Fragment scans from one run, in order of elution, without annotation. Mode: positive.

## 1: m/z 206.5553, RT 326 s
104.936 7
105.032 100
106.037 15
147.973 6
149.094 7
152.951 6
160.991 16
175.108 9
179.002 23
179.120 7
195.051 15
197.009 32
198.011 7
204.036 8

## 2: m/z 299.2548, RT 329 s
95.085 27
109.000 37
121.098 25
152.110 28
153.163 34
160.992 45
185.048 28
229.074 26
245.067 26
252.097 29
254.230 32
260.090 32
282.280 38
299.254 100

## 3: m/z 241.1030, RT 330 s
110.109 25
133.070 17
139.096 16
162.108 14
187.145 12
205.178 7
217.090 28
224.926 16
225.055 12
225.180 18
241.103 100

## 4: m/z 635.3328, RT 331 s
217.081 34
221.108 35
227.126 49
245.139 46
249.110 50
266.882 35
319.224 35
320.225 37
337.103 100
338.110 50
365.142 42
578.356 35
633.266 37
633.365 45

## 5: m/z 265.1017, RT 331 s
134.060 20
135.083 18
144.982 19
153.089 20
177.044 14
179.107 13
185.121 12
203.195 8
227.058 19
233.918 17
246.970 9
247.117 13
247.205 10
265.105 100

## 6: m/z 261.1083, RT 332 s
93.072 19
97.105 21
113.061 14
177.042 21
210.053 30
214.195 15
232.082 12
261.108 100

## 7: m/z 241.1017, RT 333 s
95.085 12
97.102 15
109.098 19
121.107 17
153.094 13
177.111 13
180.178 17
199.066 16
221.031 15
222.196 14
223.099 14
223.207 16
233.093 14
241.104 100

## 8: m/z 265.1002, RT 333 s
93.068 19
111.078 27
130.944 27
151.117 22
189.158 16
220.939 24
225.070 25
237.188 37
245.065 15
247.186 29
247.311 15
257.125 31
263.131 15
265.103 100

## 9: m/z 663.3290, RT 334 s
249.109 15
293.171 18
321.166 25
337.093 15
353.176 15
355.170 17
365.128 20
400.179 15
417.269 16
437.220 25
475.230 28
613.816 17
661.383 19
663.333 100

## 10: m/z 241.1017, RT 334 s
79.054 66
141.097 71
141.156 71
145.018 60
181.127 69
200.197 71
204.184 80
207.148 63
213.118 74
217.075 100
220.090 66
225.180 89
228.094 97
229.079 91

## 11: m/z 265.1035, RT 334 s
111.074 17
155.081 14
168.062 23
168.801 13
184.983 21
217.989 20
221.185 15
223.123 20
225.043 15
225.130 13
231.052 19
242.119 17
249.172 13
265.104 100

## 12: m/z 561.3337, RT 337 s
191.175 66
263.161 55
305.204 63
319.183 68
345.207 70
367.146 49
393.853 48
406.232 52
419.887 62
498.703 61
499.224 49
546.336 52
558.353 51
559.326 100

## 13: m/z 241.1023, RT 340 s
96.088 18
97.066 14
113.056 22
123.123 22
136.122 18
150.960 18
173.079 16
186.158 18
202.118 28
222.155 22
223.123 11
223.165 13
239.094 11
241.103 100

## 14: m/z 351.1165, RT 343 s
113.058 34
131.052 21
137.044 22
172.082 23
235.123 22
238.054 22
273.152 32
273.175 24
309.123 37
323.179 23
328.153 27
336.328 26
349.233 27
351.120 100

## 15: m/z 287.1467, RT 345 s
96.092 13
113.059 100
113.084 12
121.099 14
135.074 19
159.118 12
177.162 15
203.022 21
218.110 12
238.910 10
247.130 10
259.064 8

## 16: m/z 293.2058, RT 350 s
97.104 85
121.101 76
130.977 79
165.125 70
207.097 82
209.140 70
223.011 76
236.209 73
241.196 100
253.111 79
265.090 73
272.107 79
275.199 79
277.216 73

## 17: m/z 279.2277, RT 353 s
81.079 60
95.083 98
121.104 100
124.082 75
125.058 83
143.110 67
163.134 60
191.138 63
207.754 75
223.174 65
238.187 73
243.213 62
276.073 63
277.207 73

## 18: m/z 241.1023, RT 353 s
99.046 15
113.056 7
113.084 9
182.909 9
221.082 14
222.208 16
224.217 12
241.105 100

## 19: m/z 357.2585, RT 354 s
105.036 15
109.102 12
163.074 79
171.141 12
213.229 11
249.046 12
263.202 11
301.087 11
302.235 12
322.864 13
323.086 12
331.223 12
350.688 12
357.261 100

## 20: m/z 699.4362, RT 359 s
137.135 8
187.116 9
221.114 9
247.105 9
275.157 9
329.157 9
341.151 9
415.259 9
477.313 8
610.265 9
662.240 9
681.435 17
697.427 12
699.445 100

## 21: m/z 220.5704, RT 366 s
105.033 100
106.040 13
160.989 18
161.094 31
163.076 20
164.079 15
179.001 24
180.996 17
197.011 25
198.019 14
209.071 16
215.020 64
216.025 26
218.075 14

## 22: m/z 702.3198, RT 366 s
105.034 5
163.075 55
164.078 9
343.154 31
344.159 6
360.177 3
361.183 3
363.251 3
365.136 100
366.151 2

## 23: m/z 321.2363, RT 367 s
111.123 15
135.125 22
155.104 13
163.078 13
179.056 13
199.167 24
245.221 12
249.150 15
277.219 12
280.788 18
293.209 17
309.228 12
319.257 14
321.240 100

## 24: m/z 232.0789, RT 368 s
105.034 100
106.035 20
107.038 28
108.923 7
160.991 31
163.076 31
178.992 14
197.011 26
198.013 15
209.064 37
215.022 51
216.030 14
218.073 32
219.020 10

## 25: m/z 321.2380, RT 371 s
109.103 20
151.102 14
199.061 14
204.925 5
235.172 22
242.047 24
261.165 16
265.102 39
302.226 16
305.134 14
305.179 17
319.231 17
321.241 100

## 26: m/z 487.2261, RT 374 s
91.053 24
107.088 23
133.091 24
162.139 18
173.082 19
177.052 20
193.129 19
237.109 19
302.176 18
324.731 19
370.728 20
419.220 20
469.371 22
487.229 100

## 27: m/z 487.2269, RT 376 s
117.098 15
121.090 16
161.128 16
217.114 15
221.129 14
238.980 15
243.149 15
251.141 17
286.156 15
326.730 18
407.335 21
408.329 15
476.782 15
487.231 100

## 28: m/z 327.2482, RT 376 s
109.106 11
133.100 10
142.996 10
154.990 9
223.132 14
227.034 10
236.080 10
236.242 11
256.043 11
257.138 11
308.664 14
309.143 10
311.234 14
327.249 100

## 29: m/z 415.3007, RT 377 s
93.072 6
169.014 8
189.112 8
196.087 7
263.095 9
269.988 9
286.112 7
298.181 7
337.164 8
351.300 7
400.227 9
403.121 8
413.236 8
415.302 100

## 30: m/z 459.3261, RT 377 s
97.104 9
109.100 6
149.135 7
177.114 7
247.236 8
270.204 8
280.194 10
281.178 8
301.187 8
302.148 7
351.214 12
402.270 7
410.233 6
459.327 100

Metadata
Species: Homo sapiens
MS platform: maXis
Time: Week 4
Material: skin swab, lower back
Clinical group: healthy
Method: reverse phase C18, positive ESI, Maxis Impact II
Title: Lululemon clothes study
Accession: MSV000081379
